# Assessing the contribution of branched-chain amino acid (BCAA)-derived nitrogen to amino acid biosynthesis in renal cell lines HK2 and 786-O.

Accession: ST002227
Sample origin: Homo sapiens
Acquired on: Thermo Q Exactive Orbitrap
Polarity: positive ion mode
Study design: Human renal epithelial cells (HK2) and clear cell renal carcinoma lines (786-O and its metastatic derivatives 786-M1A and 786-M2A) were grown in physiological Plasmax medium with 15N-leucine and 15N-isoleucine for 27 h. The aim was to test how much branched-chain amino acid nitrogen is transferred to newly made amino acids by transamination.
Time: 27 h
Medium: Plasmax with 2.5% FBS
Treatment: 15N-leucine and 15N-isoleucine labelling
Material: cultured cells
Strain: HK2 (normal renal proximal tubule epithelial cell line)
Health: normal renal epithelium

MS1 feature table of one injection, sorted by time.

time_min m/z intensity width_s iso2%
0.29 84.044 1.1e6 15 -
0.70 84.044 1.3e6 23 -
0.76 139.050 9.6e4 63 -
1.04 84.044 1.1e6 17 -
1.10 84.044 1.0e6 5 -
1.15 98.984 6.3e5 22 -
1.15 103.955 2.6e5 84 -
1.19 84.044 1.1e6 5 -
1.32 212.084 1.3e5 45 -
1.34 250.050 5.1e5 6 -
1.34 275.103 1.5e5 5 -
1.36 385.273 5.0e5 9 -
1.36 627.533 4.1e5 6 -
1.36 603.533 4.1e5 6 -
1.36 625.517 3.0e5 6 -
1.36 550.445 2.7e5 5 -
1.36 311.257 1.2e5 5 -
1.38 460.292 3.2e5 8 -
1.38 734.494 3.0e5 6 -
1.38 577.517 2.8e5 5 -
1.38 356.261 2.4e5 5 -
1.38 504.319 2.3e5 5 -
1.38 165.054 1.1e5 5 -
1.40 626.213 6.4e5 8 -
1.40 616.390 3.9e5 11 -
1.40 726.454 3.4e5 8 -
1.40 330.245 2.2e5 5 -
1.40 672.448 2.2e5 6 -
1.40 738.501 2.1e5 8 -
1.42 742.534 1.2e6 11 -
1.42 422.325 1.1e6 8 -
1.42 722.510 9.4e5 10 -
1.42 552.195 8.7e5 8 -
1.42 684.201 8.2e5 9 -
1.42 702.210 7.6e5 8 -
1.42 685.201 7.5e5 9 -
1.42 690.504 7.3e5 10 -
1.42 728.555 7.3e5 11 -
1.42 618.398 7.1e5 11 -
1.42 703.211 6.7e5 6 -
